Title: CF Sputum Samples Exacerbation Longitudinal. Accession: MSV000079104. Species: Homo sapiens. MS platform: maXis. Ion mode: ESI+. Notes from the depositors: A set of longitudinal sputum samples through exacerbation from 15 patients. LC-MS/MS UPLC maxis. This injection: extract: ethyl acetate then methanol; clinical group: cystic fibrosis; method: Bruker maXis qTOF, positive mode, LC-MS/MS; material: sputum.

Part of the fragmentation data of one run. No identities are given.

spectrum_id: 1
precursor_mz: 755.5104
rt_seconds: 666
mass_to_charge: [151.0782, 158.9661, 173.1359, 184.0746, 215.0850, 270.9820, 311.2539, 336.9331, 339.3203, 356.9423, 362.9316, 363.2757, 367.3344, 564.3954, 619.5360, 620.5358, 621.5475, 749.7689]
i: [12, 25, 12, 36, 11, 15, 11, 11, 13, 13, 15, 11, 11, 13, 100, 50, 20, 12]

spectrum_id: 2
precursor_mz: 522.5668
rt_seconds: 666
mass_to_charge: [135.0012, 158.9703, 208.9503, 216.9365, 268.3083, 270.3127, 282.3159, 299.9265, 300.9166, 319.0406, 320.8775, 334.0981, 343.9515, 420.8820, 439.1929, 519.3107, 520.5945, 522.5707]
i: [15, 14, 15, 21, 21, 16, 15, 17, 15, 15, 17, 21, 16, 24, 15, 17, 48, 100]

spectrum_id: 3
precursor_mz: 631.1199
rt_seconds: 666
mass_to_charge: [151.1296, 158.9645, 172.1135, 176.0443, 209.0798, 216.9277, 226.9535, 227.7406, 294.9444, 298.0270, 352.9005, 357.1416, 362.9241, 399.2740, 510.5944, 558.4678, 572.4998, 631.1159]
i: [8, 39, 8, 15, 11, 8, 100, 10, 9, 8, 8, 8, 17, 11, 9, 11, 10, 13]

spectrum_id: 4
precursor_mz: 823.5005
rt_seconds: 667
mass_to_charge: [158.9657, 159.9625, 195.0027, 216.9209, 226.9517, 352.8968, 352.9267, 362.9483, 372.9014, 433.1743, 472.8943, 473.9249, 494.5733, 540.9031, 620.5306, 638.8765, 666.8533, 687.4438]
i: [74, 14, 13, 15, 100, 13, 14, 14, 15, 14, 13, 16, 15, 15, 15, 14, 15, 13]

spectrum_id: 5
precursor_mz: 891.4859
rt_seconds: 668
mass_to_charge: [158.9676, 200.9475, 226.9537, 241.0824, 265.9617, 270.9782, 294.9430, 295.9470, 329.2413, 397.0779, 434.8867, 502.9066, 601.2128, 601.4324, 619.5299, 676.4467, 718.7672, 773.5195]
i: [14, 17, 100, 13, 13, 13, 19, 15, 14, 14, 13, 14, 17, 15, 12, 12, 12, 12]

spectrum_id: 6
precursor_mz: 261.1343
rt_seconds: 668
mass_to_charge: [156.1594, 189.1171, 243.0920]
i: [26, 62, 100]

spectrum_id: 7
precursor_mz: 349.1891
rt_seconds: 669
mass_to_charge: [91.0562, 104.0075, 108.0816, 129.9868, 142.9612, 212.1993, 228.2184, 305.1601, 347.2072, 349.1873]
i: [13, 11, 18, 10, 15, 14, 10, 12, 9, 100]

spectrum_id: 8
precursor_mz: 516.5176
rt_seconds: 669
mass_to_charge: [106.9651, 107.9657, 134.0963, 135.0096, 150.1257, 158.9680, 175.9546, 193.0815, 200.9559, 226.9519, 265.9597, 266.9701, 293.1478, 294.9771, 378.3632, 429.3307, 500.4950, 513.3503]
i: [44, 57, 67, 53, 68, 41, 53, 44, 100, 53, 41, 51, 47, 56, 54, 45, 52, 45]

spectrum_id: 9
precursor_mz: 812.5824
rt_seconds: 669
mass_to_charge: [129.9891, 150.1298, 151.1326, 158.9708, 184.0769, 200.9587, 208.0049, 226.9558, 265.9618, 270.9806, 336.9315, 362.9359, 405.9348, 406.9654, 524.2978, 668.8386, 747.5073, 810.6115]
i: [19, 100, 33, 18, 26, 62, 22, 29, 58, 40, 41, 24, 18, 27, 19, 20, 18, 20]

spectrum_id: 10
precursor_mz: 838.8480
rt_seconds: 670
mass_to_charge: [107.0866, 176.0734, 184.0742, 226.9536, 243.9502, 265.9630, 297.1207, 315.2023, 362.9315, 363.9372, 366.8997, 430.9222, 431.5232, 498.9027, 566.8938, 587.8633, 633.5004, 702.8811]
i: [11, 10, 8, 68, 10, 11, 8, 8, 47, 14, 8, 100, 8, 23, 26, 8, 8, 8]

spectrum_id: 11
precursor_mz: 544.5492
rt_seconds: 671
mass_to_charge: [129.9936, 135.0033, 146.9796, 147.0110, 158.9615, 176.9803, 200.9531, 201.9672, 226.9574, 233.1302, 270.9815, 295.1240, 344.8675, 352.9080, 407.1547, 502.4158, 510.3471, 522.8360]
i: [32, 100, 20, 27, 56, 23, 79, 21, 49, 36, 26, 30, 22, 27, 21, 19, 27, 26]

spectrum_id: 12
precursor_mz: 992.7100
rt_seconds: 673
mass_to_charge: [200.9531, 226.9533, 242.9307, 329.1583, 329.2630, 430.9295, 447.9048, 494.5685, 582.8710, 583.8962, 619.5411, 650.8878, 685.4385, 820.6541, 863.2044, 872.9145, 921.4216, 992.7106]
i: [39, 100, 20, 22, 18, 20, 24, 24, 36, 43, 23, 43, 28, 21, 24, 18, 22, 21]

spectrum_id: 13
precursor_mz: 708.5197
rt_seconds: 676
mass_to_charge: [158.9728, 226.9546, 439.2221, 495.2675, 496.2724, 536.8445, 551.3333, 552.3445, 607.3986, 608.4036, 609.4031, 610.3998, 611.7601, 663.4625, 664.4625, 665.4668, 669.2298, 705.4995]
i: [4, 19, 4, 13, 4, 4, 28, 19, 98, 42, 12, 6, 4, 100, 38, 8, 5, 5]

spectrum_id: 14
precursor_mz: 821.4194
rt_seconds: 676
mass_to_charge: [90.9765, 132.9854, 157.0909, 157.1733, 161.1086, 164.1453, 195.0006, 226.9550, 362.9218, 530.9859, 537.6610, 626.9255, 685.4426, 686.4459, 687.4403, 741.1509, 761.5311, 799.6443]
i: [11, 12, 10, 12, 20, 11, 11, 20, 10, 10, 10, 10, 100, 56, 27, 10, 10, 11]

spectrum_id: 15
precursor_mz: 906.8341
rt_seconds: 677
mass_to_charge: [158.9642, 189.0541, 197.9653, 226.9533, 240.1562, 240.1947, 283.0228, 285.0168, 286.7935, 362.9298, 430.9163, 431.9103, 498.9071, 566.8936, 567.8981, 702.8768, 738.8068, 774.8411]
i: [19, 12, 17, 33, 15, 29, 11, 12, 13, 27, 100, 12, 32, 33, 17, 15, 17, 11]

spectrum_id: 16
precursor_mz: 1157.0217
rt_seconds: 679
mass_to_charge: [226.9552, 293.0762, 362.9230, 494.5705, 495.5739, 496.5785, 608.8857, 619.9289, 750.8047, 828.8787, 883.5246, 948.8011, 963.7870, 986.3079, 994.6068, 1044.2750, 1059.8320, 1061.2773]
i: [22, 12, 22, 100, 41, 17, 11, 10, 12, 12, 12, 10, 11, 12, 11, 12, 11, 11]

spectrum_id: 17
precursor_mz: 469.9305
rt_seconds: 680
mass_to_charge: [116.0505, 129.9911, 132.0873, 158.9673, 174.9370, 197.9839, 198.9578, 200.9565, 230.9293, 265.9662, 312.8852, 329.1763, 330.8999, 333.1384, 401.3008, 455.2911, 467.5473, 468.3032]
i: [23, 100, 23, 17, 21, 24, 18, 58, 24, 49, 18, 21, 22, 18, 18, 17, 18, 16]

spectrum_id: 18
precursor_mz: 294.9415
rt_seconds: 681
mass_to_charge: [90.9760, 133.1002, 151.1320, 158.9692, 163.1295, 166.0581, 174.1220]
i: [100, 71, 61, 91, 45, 49, 34]

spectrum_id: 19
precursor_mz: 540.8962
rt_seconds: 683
mass_to_charge: [123.0413, 129.9895, 135.0040, 142.9517, 158.9656, 174.9554, 200.9533, 230.9335, 253.1071, 265.9722, 267.2929, 282.3123, 283.3259, 284.3056, 351.1903, 368.1588, 466.8719, 538.6239]
i: [20, 26, 23, 13, 20, 13, 100, 16, 12, 14, 12, 13, 14, 18, 12, 15, 13, 17]

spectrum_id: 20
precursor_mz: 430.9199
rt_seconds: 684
mass_to_charge: [136.1134, 150.1257, 158.9646, 176.9777, 223.0646, 226.9523, 227.9689, 229.7694, 248.9324, 285.1310, 311.2958, 312.3222, 330.2749, 347.2555, 364.1829, 385.1564, 429.2029, 429.3258]
i: [14, 18, 100, 8, 12, 33, 11, 9, 8, 12, 18, 9, 10, 9, 10, 10, 8, 30]

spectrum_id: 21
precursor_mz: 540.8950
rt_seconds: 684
mass_to_charge: [111.1193, 122.0653, 129.9864, 130.9962, 135.0011, 158.9634, 160.9710, 200.9550, 226.9576, 242.2704, 251.0974, 256.2678, 266.2877, 270.9848, 284.3035, 492.5472, 520.5450, 538.5953]
i: [20, 20, 25, 23, 58, 52, 21, 100, 56, 21, 24, 29, 34, 30, 44, 20, 21, 31]

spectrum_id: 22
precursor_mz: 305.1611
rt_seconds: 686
mass_to_charge: [91.0562, 109.9163, 212.2372, 213.2454, 214.2452, 249.1082, 267.0807, 275.1516, 288.1399, 303.2930, 305.1593]
i: [31, 20, 76, 32, 27, 24, 23, 31, 25, 20, 100]

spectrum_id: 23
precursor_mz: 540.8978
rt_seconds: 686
mass_to_charge: [130.1639, 130.9894, 134.9873, 135.0038, 158.9673, 174.0931, 197.0703, 197.9793, 200.9537, 254.2832, 266.9702, 267.1653, 278.1075, 282.3240, 285.2957, 507.2317, 523.5552, 538.5994]
i: [23, 18, 20, 33, 26, 22, 22, 23, 100, 39, 18, 22, 21, 22, 35, 20, 25, 21]

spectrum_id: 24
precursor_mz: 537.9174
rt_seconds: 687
mass_to_charge: [129.9874, 132.9891, 158.9648, 181.0865, 197.9722, 200.9560, 226.9506, 230.9323, 254.2900, 256.2737, 282.3047, 310.8643, 310.9239, 402.1743, 407.1949, 416.0374, 441.2306, 495.5606]
i: [62, 29, 45, 25, 54, 100, 21, 29, 27, 21, 25, 22, 26, 24, 20, 20, 19, 24]

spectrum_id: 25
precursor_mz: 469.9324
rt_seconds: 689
mass_to_charge: [129.9885, 130.9940, 158.9623, 197.9826, 200.9503, 201.9615, 226.9484, 238.0544, 257.0453, 267.9824, 298.9244, 301.2135, 352.8744, 420.8616, 424.2121, 429.2318, 467.5143, 468.2964]
i: [100, 24, 56, 23, 44, 26, 24, 27, 22, 23, 36, 30, 28, 41, 25, 22, 26, 31]

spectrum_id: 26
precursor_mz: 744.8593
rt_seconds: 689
mass_to_charge: [200.9559, 226.9549, 265.9644, 295.0112, 310.9344, 336.9352, 401.9413, 404.9163, 406.9667, 469.9294, 471.9361, 472.9072, 473.9023, 474.9396, 485.8969, 537.9370, 594.8227, 641.3892]
i: [37, 51, 70, 36, 34, 77, 68, 100, 36, 63, 35, 97, 51, 38, 31, 48, 32, 31]

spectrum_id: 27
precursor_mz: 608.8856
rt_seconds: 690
mass_to_charge: [135.0039, 158.9630, 173.0600, 200.9542, 226.9552, 254.2863, 265.9677, 270.9778, 275.1318, 282.3136, 284.3217, 310.3522, 336.9285, 400.8823, 446.8965, 449.2936, 510.5630, 520.5950]
i: [16, 14, 13, 100, 17, 13, 20, 13, 16, 21, 14, 16, 24, 15, 18, 14, 14, 14]

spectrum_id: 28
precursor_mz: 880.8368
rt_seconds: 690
mass_to_charge: [216.9248, 217.1022, 226.9533, 271.1191, 336.9306, 362.9241, 382.2988, 401.9469, 469.9507, 521.3990, 540.8939, 567.9043, 605.9146, 608.8907, 808.6028, 808.7817, 811.5551, 878.6864]
i: [40, 46, 100, 48, 39, 61, 36, 38, 44, 43, 51, 35, 85, 51, 37, 52, 43, 40]

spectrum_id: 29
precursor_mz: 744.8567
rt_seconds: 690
mass_to_charge: [200.9542, 226.9515, 265.9664, 294.9429, 333.9603, 336.9282, 337.9469, 338.9574, 383.9427, 404.9270, 430.9157, 461.2343, 469.9349, 472.9048, 494.5889, 608.8945, 650.8745, 661.5652]
i: [29, 51, 32, 22, 26, 100, 22, 22, 22, 24, 41, 30, 34, 37, 22, 21, 22, 25]

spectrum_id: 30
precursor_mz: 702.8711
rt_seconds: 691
mass_to_charge: [121.0997, 158.9666, 171.1410, 184.0727, 226.9544, 227.9539, 228.9592, 247.2396, 249.7431, 267.2898, 294.9428, 297.1172, 339.2898, 354.9898, 362.9297, 427.2508, 430.9249, 431.9189]
i: [4, 17, 4, 5, 100, 7, 8, 5, 6, 5, 18, 5, 10, 5, 42, 4, 18, 4]

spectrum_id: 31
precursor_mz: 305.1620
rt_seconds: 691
mass_to_charge: [91.0561, 129.9936, 182.9069, 212.2419, 213.2382, 237.1034, 275.1384, 305.1627]
i: [42, 27, 36, 100, 36, 15, 29, 70]

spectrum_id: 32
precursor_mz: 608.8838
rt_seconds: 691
mass_to_charge: [115.1155, 129.9891, 135.0051, 158.9659, 200.9534, 226.9576, 265.9663, 270.9781, 282.3205, 283.3259, 310.9306, 324.3735, 336.9296, 402.8571, 494.0334, 520.5931, 541.1740, 602.7705]
i: [17, 19, 22, 33, 100, 72, 31, 46, 32, 32, 19, 19, 19, 18, 18, 25, 20, 18]

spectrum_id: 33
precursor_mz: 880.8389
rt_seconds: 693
mass_to_charge: [128.9565, 158.9649, 226.9540, 243.9408, 265.9682, 268.9639, 336.9267, 362.9330, 404.7688, 432.9300, 472.9076, 540.8992, 582.8781, 608.8906, 644.0633, 746.5154, 817.5101, 878.6687]
i: [34, 36, 100, 34, 83, 36, 72, 60, 47, 34, 68, 51, 36, 56, 34, 42, 38, 35]

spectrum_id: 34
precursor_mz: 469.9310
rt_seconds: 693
mass_to_charge: [129.9872, 150.1232, 158.0177, 158.9633, 197.9737, 200.9502, 212.2428, 213.1222, 221.1219, 221.9810, 281.1393, 302.1745, 311.1205, 317.1203, 334.9644, 395.1925, 417.2398, 422.8810]
i: [100, 21, 18, 21, 19, 21, 21, 17, 21, 18, 26, 21, 18, 19, 21, 20, 24, 19]

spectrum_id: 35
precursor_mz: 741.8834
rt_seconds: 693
mass_to_charge: [129.9853, 150.1241, 158.9649, 184.0715, 195.0055, 200.9533, 204.9935, 226.9519, 265.9645, 268.9378, 270.9717, 336.9303, 337.9286, 362.9279, 400.8783, 430.9112, 549.4929, 616.8408]
i: [51, 36, 58, 37, 39, 45, 30, 93, 100, 49, 33, 60, 28, 28, 28, 49, 29, 38]

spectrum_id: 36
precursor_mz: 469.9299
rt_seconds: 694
mass_to_charge: [116.0548, 129.9880, 158.9640, 197.9770, 200.9464, 214.2539, 226.2564, 226.9514, 280.9424, 307.1176, 312.8781, 324.3162, 361.2794, 401.2011, 426.2394, 451.3546, 467.4828, 468.2964]
i: [31, 100, 63, 36, 40, 26, 30, 39, 36, 32, 42, 34, 35, 25, 39, 33, 32, 33]

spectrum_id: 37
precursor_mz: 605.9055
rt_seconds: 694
mass_to_charge: [129.9923, 135.0012, 158.9679, 159.9740, 166.0940, 197.9765, 200.9529, 212.7737, 226.9515, 235.1279, 265.9662, 269.0129, 270.9881, 282.3208, 294.9349, 336.9328, 556.8605, 603.3472]
i: [35, 17, 27, 22, 17, 32, 100, 19, 37, 18, 49, 18, 17, 74, 19, 26, 18, 18]

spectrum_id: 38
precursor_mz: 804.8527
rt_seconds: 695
mass_to_charge: [106.9487, 135.0035, 137.1160, 150.1268, 158.9693, 184.0756, 226.9526, 243.9430, 264.2682, 298.9244, 326.9091, 336.9320, 362.9396, 465.2178, 467.2289, 498.9008, 570.8782, 801.6717]
i: [29, 28, 28, 30, 26, 47, 100, 27, 29, 26, 27, 32, 39, 28, 27, 35, 28, 30]

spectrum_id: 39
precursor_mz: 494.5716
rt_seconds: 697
mass_to_charge: [158.9681, 162.9389, 173.1202, 196.9781, 211.0991, 226.9481, 240.9248, 242.2851, 262.9079, 268.3017, 270.3153, 298.7352, 357.1416, 358.1541, 441.1595, 464.5270, 492.3627, 494.5716]
i: [2, 1, 2, 2, 1, 2, 2, 4, 2, 2, 3, 2, 2, 2, 2, 2, 2, 100]

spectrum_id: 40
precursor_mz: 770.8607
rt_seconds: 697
mass_to_charge: [158.9680, 164.0108, 165.9760, 167.9820, 183.0961, 195.0070, 218.9138, 226.9549, 294.9431, 362.9298, 363.9313, 430.9227, 431.9215, 432.9204, 490.8624, 566.8967, 600.3104, 611.5435]
i: [27, 9, 6, 7, 6, 9, 7, 100, 19, 69, 6, 28, 11, 7, 6, 7, 8, 7]

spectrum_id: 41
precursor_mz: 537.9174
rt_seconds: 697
mass_to_charge: [129.9883, 158.9651, 162.9440, 200.9561, 226.9573, 237.1034, 255.2838, 258.9954, 265.9644, 268.9737, 282.2821, 315.2200, 341.1925, 371.1664, 398.8964, 434.9034, 507.8146, 521.5444]
i: [100, 39, 19, 76, 15, 21, 14, 18, 16, 21, 16, 20, 18, 26, 16, 14, 24, 20]

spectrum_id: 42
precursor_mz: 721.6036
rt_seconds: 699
mass_to_charge: [158.9731, 164.0076, 200.9538, 226.9530, 265.9671, 312.9767, 378.9138, 379.9181, 430.9149, 434.8981, 447.9110, 514.9163, 540.8777, 584.9236, 611.3417, 649.5601, 719.8561, 721.6031]
i: [22, 17, 19, 87, 33, 19, 21, 20, 42, 17, 40, 30, 18, 19, 23, 17, 20, 100]

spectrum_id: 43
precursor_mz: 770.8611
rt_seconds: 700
mass_to_charge: [146.9796, 158.9657, 184.0730, 195.0027, 200.9497, 226.9529, 283.2656, 294.9380, 295.9315, 313.2937, 332.2890, 336.9233, 362.9326, 403.9404, 430.9182, 432.9272, 498.9204, 629.5526]
i: [7, 29, 11, 7, 7, 100, 7, 21, 7, 7, 7, 8, 68, 8, 57, 7, 9, 9]

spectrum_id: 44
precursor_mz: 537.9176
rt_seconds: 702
mass_to_charge: [135.0058, 152.0215, 158.9623, 177.0148, 200.9535, 200.9954, 226.9556, 254.2736, 255.1280, 266.9603, 270.3136, 282.2910, 283.2823, 283.3326, 334.1090, 474.8786, 492.5835, 535.4575]
i: [22, 16, 36, 18, 100, 21, 31, 20, 16, 18, 20, 18, 20, 20, 26, 18, 21, 19]

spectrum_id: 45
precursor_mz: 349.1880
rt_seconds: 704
mass_to_charge: [184.0742, 188.9775, 213.1135, 223.1240, 257.2687, 349.1884]
i: [19, 14, 16, 11, 21, 100]

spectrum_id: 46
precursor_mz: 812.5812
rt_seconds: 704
mass_to_charge: [150.1297, 151.1329, 184.0814, 200.9553, 226.9548, 265.9682, 270.9787, 294.9453, 336.9325, 391.9076, 401.9419, 404.9203, 458.8822, 469.9243, 472.9126, 540.8969, 746.5092, 751.5428]
i: [100, 12, 15, 8, 24, 7, 17, 10, 19, 7, 7, 13, 7, 7, 9, 12, 7, 8]

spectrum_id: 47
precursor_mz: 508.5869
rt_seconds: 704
mass_to_charge: [129.9899, 156.1370, 172.1161, 226.9557, 236.9870, 242.2890, 269.1500, 270.3201, 270.9881, 301.2205, 361.2000, 371.1510, 372.1691, 420.8698, 430.8455, 506.2640, 506.5801, 508.5878]
i: [11, 9, 10, 9, 8, 8, 8, 8, 8, 8, 9, 8, 11, 8, 9, 13, 10, 100]

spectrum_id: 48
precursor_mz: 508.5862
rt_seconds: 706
mass_to_charge: [158.9623, 170.9666, 200.9518, 230.9323, 239.9712, 243.9492, 244.9807, 280.1724, 298.9279, 299.1447, 310.3206, 312.8782, 371.1664, 425.8943, 436.2740, 464.5313, 506.2595, 508.5868]
i: [10, 10, 12, 11, 9, 10, 10, 11, 10, 9, 8, 9, 8, 9, 9, 8, 11, 100]

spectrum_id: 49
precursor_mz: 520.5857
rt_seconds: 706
mass_to_charge: [109.0978, 123.0435, 129.9891, 158.9646, 162.9410, 165.1310, 200.9487, 226.9531, 246.1113, 270.9946, 319.2290, 375.2456, 391.2617, 478.3534, 482.5423, 500.2769, 517.5842, 520.5898]
i: [15, 12, 16, 13, 17, 10, 13, 10, 11, 12, 17, 16, 13, 11, 11, 14, 14, 100]

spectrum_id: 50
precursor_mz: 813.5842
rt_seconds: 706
mass_to_charge: [129.9927, 133.1025, 150.1298, 151.1358, 200.9548, 207.9992, 226.9531, 265.9746, 270.9793, 301.2274, 363.9285, 401.9509, 537.3473, 597.3104, 627.5319, 647.5662, 648.5815, 810.5852]
i: [9, 7, 100, 27, 8, 8, 16, 9, 12, 9, 9, 10, 8, 11, 11, 9, 10, 14]

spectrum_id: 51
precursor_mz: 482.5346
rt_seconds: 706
mass_to_charge: [141.9137, 167.0058, 214.0093, 230.2463, 242.2890, 254.2936, 255.2909, 258.2811, 259.2965, 266.1545, 268.3017, 286.3118, 335.2049, 339.2946, 374.1746, 409.1168, 466.5277, 482.5318]
i: [24, 22, 20, 19, 23, 44, 37, 19, 24, 20, 22, 18, 18, 22, 20, 19, 18, 100]

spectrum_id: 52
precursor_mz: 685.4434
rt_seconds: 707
mass_to_charge: [136.1181, 199.9556, 226.9536, 265.9629, 270.9979, 343.2248, 355.0798, 363.2985, 389.2606, 420.9963, 584.3798, 597.6461, 616.4404, 619.5374, 620.4146, 620.5367, 682.7452, 685.4437]
i: [17, 13, 37, 14, 21, 16, 13, 16, 12, 12, 13, 12, 13, 100, 14, 38, 15, 82]

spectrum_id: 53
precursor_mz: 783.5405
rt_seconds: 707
mass_to_charge: [158.9673, 184.0774, 185.0746, 226.9549, 305.9816, 323.0701, 332.9169, 362.9272, 362.9541, 396.9233, 404.9155, 407.9542, 535.9503, 645.5218, 647.5617, 648.5637, 649.5768, 722.4963]
i: [13, 33, 13, 35, 13, 13, 12, 13, 13, 12, 13, 13, 13, 15, 100, 66, 18, 19]

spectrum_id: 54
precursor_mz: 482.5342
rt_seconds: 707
mass_to_charge: [106.9487, 136.0067, 193.0787, 197.9681, 230.9263, 235.1218, 254.2736, 254.2959, 255.2830, 258.2777, 282.3218, 286.3152, 304.8894, 389.8105, 397.3596, 421.2292, 464.5311, 482.5352]
i: [22, 27, 23, 29, 20, 22, 22, 25, 22, 35, 27, 21, 33, 22, 25, 25, 34, 100]

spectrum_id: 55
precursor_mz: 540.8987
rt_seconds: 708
mass_to_charge: [129.9869, 135.0040, 151.1345, 158.9698, 164.9290, 200.9536, 201.9644, 203.0718, 226.9522, 270.9782, 284.2982, 302.8599, 336.9342, 351.2127, 427.0739, 456.3023, 482.5423, 520.5723]
i: [23, 39, 21, 32, 23, 100, 20, 25, 52, 25, 20, 19, 17, 21, 17, 23, 20, 18]

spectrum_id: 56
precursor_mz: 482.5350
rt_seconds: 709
mass_to_charge: [164.9469, 175.0371, 226.2504, 235.1279, 240.2580, 240.2858, 254.2867, 258.2880, 265.9662, 280.9958, 349.1383, 385.1916, 388.7581, 417.3536, 441.2975, 464.5288, 465.5193, 482.5363]
i: [15, 23, 22, 15, 20, 18, 34, 15, 22, 13, 14, 14, 13, 17, 17, 25, 12, 100]

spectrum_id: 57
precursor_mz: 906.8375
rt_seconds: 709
mass_to_charge: [90.9777, 226.9518, 243.9415, 294.9403, 362.9325, 424.8997, 430.9208, 431.9368, 498.9055, 500.9117, 566.9031, 568.8818, 609.9795, 634.8920, 702.8759, 768.4833, 775.5337, 837.6109]
i: [12, 37, 19, 26, 39, 11, 100, 14, 35, 11, 26, 13, 12, 15, 11, 12, 12, 17]

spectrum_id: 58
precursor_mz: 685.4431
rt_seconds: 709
mass_to_charge: [136.1111, 145.0222, 200.9503, 226.9473, 265.9630, 268.9868, 270.9815, 335.2486, 376.9361, 515.2234, 547.8148, 616.5146, 617.5132, 619.5406, 619.6713, 620.5339, 683.6113, 685.4445]
i: [17, 15, 24, 28, 22, 16, 15, 15, 17, 15, 17, 15, 15, 78, 17, 55, 15, 100]

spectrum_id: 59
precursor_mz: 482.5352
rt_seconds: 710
mass_to_charge: [128.9565, 144.9335, 226.2570, 230.2525, 254.1340, 254.2929, 255.2934, 258.2851, 268.3083, 282.3181, 315.1635, 389.0604, 394.4411, 413.2734, 437.2640, 441.3101, 464.5216, 482.5340]
i: [17, 20, 16, 21, 16, 38, 16, 16, 22, 18, 17, 26, 15, 17, 22, 16, 21, 100]

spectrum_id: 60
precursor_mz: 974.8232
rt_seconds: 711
mass_to_charge: [132.9923, 226.9532, 265.9630, 285.1108, 294.9383, 362.9381, 430.9157, 498.9053, 499.9280, 519.8732, 566.8942, 634.8801, 647.5604, 694.9207, 702.8783, 770.8547, 786.8757, 838.8555]
i: [19, 51, 20, 19, 21, 40, 100, 70, 22, 21, 61, 52, 34, 19, 21, 34, 22, 19]

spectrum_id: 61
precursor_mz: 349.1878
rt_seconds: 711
mass_to_charge: [139.0876, 196.0073, 230.0583, 237.1433, 240.0576, 335.1247, 347.1516, 349.1860]
i: [23, 12, 24, 22, 20, 11, 15, 100]

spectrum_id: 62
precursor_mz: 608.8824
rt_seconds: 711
mass_to_charge: [135.0045, 141.9611, 158.9666, 193.1174, 197.9754, 200.9538, 201.9574, 226.9510, 249.1585, 265.9652, 270.3103, 270.9800, 282.3203, 283.3308, 351.0859, 425.2539, 534.5460, 553.6154]
i: [13, 13, 43, 11, 21, 100, 13, 30, 11, 19, 11, 27, 34, 19, 11, 15, 10, 11]

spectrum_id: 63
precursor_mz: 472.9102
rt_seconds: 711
mass_to_charge: [129.9868, 132.9855, 135.0046, 135.0244, 158.9660, 198.9915, 200.9539, 215.1288, 226.9574, 230.9354, 248.1135, 250.1616, 386.3291, 414.2046, 427.2632, 443.3317, 458.4134, 471.3335]
i: [64, 43, 100, 38, 71, 29, 35, 36, 25, 29, 32, 29, 46, 38, 43, 29, 25, 60]

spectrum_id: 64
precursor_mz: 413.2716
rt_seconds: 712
mass_to_charge: [107.9699, 150.1272, 197.1234, 255.1439, 277.1458, 281.7970, 293.0899, 325.3277, 337.1973, 344.1435, 371.1548, 373.2320, 411.3539]
i: [29, 100, 49, 13, 36, 20, 43, 52, 33, 47, 28, 21, 32]

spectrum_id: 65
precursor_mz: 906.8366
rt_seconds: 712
mass_to_charge: [226.9539, 265.9695, 282.9742, 362.9280, 420.8943, 430.9189, 431.0975, 431.9278, 498.9102, 566.8890, 627.4539, 635.5207, 647.5664, 686.5206, 691.8969, 762.2727, 770.5316, 904.6140]
i: [20, 11, 15, 35, 10, 100, 12, 20, 28, 24, 11, 11, 25, 11, 12, 14, 13, 12]

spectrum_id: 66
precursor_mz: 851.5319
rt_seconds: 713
mass_to_charge: [158.9665, 159.9676, 226.9543, 281.0425, 336.9233, 378.9037, 420.8861, 430.9236, 446.8994, 515.4402, 516.0323, 578.8219, 582.8819, 649.5550, 670.8372, 712.8356, 721.4749, 782.5272]
i: [100, 15, 97, 21, 15, 20, 16, 24, 17, 21, 18, 15, 17, 25, 17, 17, 19, 17]

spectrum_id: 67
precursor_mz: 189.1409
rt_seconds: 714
mass_to_charge: [93.0689, 133.0773, 134.0969, 135.1017, 145.0869, 146.0852, 148.1086, 149.0449, 149.1205, 150.1257, 157.0785, 158.1078, 160.1150, 161.1124, 171.0968, 174.1241, 175.1345, 189.1379]
i: [24, 20, 100, 49, 14, 20, 21, 25, 91, 14, 13, 18, 24, 20, 11, 57, 18, 50]

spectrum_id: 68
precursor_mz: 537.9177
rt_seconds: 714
mass_to_charge: [129.9875, 158.9677, 173.0783, 197.9747, 198.9634, 200.9543, 254.2863, 265.9662, 265.9703, 282.3181, 283.2790, 298.3535, 329.1547, 371.8760, 484.2619, 492.5747, 518.5671, 536.3308]
i: [30, 63, 26, 48, 21, 100, 30, 24, 24, 23, 23, 24, 20, 23, 20, 22, 23, 23]

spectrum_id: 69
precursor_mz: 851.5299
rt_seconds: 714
mass_to_charge: [90.9784, 107.0887, 129.9936, 135.0041, 158.9660, 159.9676, 184.0742, 189.1383, 226.9546, 378.9221, 379.9210, 401.9230, 430.9102, 443.9374, 447.9131, 498.9201, 647.5693, 787.5625]
i: [14, 13, 16, 14, 44, 14, 13, 25, 100, 14, 14, 18, 14, 21, 13, 13, 29, 13]

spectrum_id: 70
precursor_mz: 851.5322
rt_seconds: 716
mass_to_charge: [158.9658, 160.9659, 190.1420, 226.9545, 227.0024, 270.9750, 294.9385, 381.3033, 435.1773, 500.9092, 650.8522, 651.8497, 670.8526, 677.8813, 713.0004, 760.7953, 784.5605, 784.7055]
i: [15, 10, 7, 100, 9, 9, 11, 9, 8, 9, 13, 8, 11, 7, 7, 7, 9, 8]

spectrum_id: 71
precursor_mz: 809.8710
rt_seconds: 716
mass_to_charge: [135.1038, 150.1291, 151.1296, 158.9650, 184.0747, 200.9542, 226.9557, 265.9669, 336.9340, 401.1812, 401.9476, 402.9370, 404.9241, 430.9202, 469.9281, 473.2104, 561.8263, 566.9135]
i: [11, 100, 8, 10, 8, 14, 29, 7, 11, 8, 18, 10, 12, 15, 11, 7, 7, 8]

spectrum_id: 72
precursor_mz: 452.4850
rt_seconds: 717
mass_to_charge: [189.0158, 200.2003, 209.1115, 214.2394, 228.2404, 230.0863, 232.0618, 256.2711, 269.2773, 279.1207, 298.3157, 312.3293, 365.1977, 387.9581, 394.2238, 413.2695, 449.8338, 452.4891]
i: [9, 13, 8, 10, 10, 7, 10, 7, 8, 7, 11, 8, 8, 7, 11, 7, 7, 100]

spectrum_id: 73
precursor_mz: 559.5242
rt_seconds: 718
mass_to_charge: [90.9765, 140.9551, 158.9624, 200.9530, 217.1124, 226.9535, 274.9503, 278.1473, 290.2789, 296.1609, 298.9313, 352.3512, 383.3268, 392.9445, 434.8826, 557.4525, 557.4901, 559.5204]
i: [7, 5, 7, 5, 5, 15, 5, 7, 5, 7, 7, 6, 7, 6, 5, 16, 5, 100]

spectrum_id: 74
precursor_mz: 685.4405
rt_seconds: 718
mass_to_charge: [150.1278, 151.1394, 156.9538, 158.9673, 213.1135, 216.9310, 217.0509, 226.9547, 235.1340, 276.9372, 279.2338, 375.9553, 437.9134, 502.8888, 558.2986, 619.5462, 620.5360, 685.4386]
i: [32, 19, 19, 32, 20, 17, 20, 44, 17, 22, 21, 23, 23, 22, 21, 46, 27, 100]
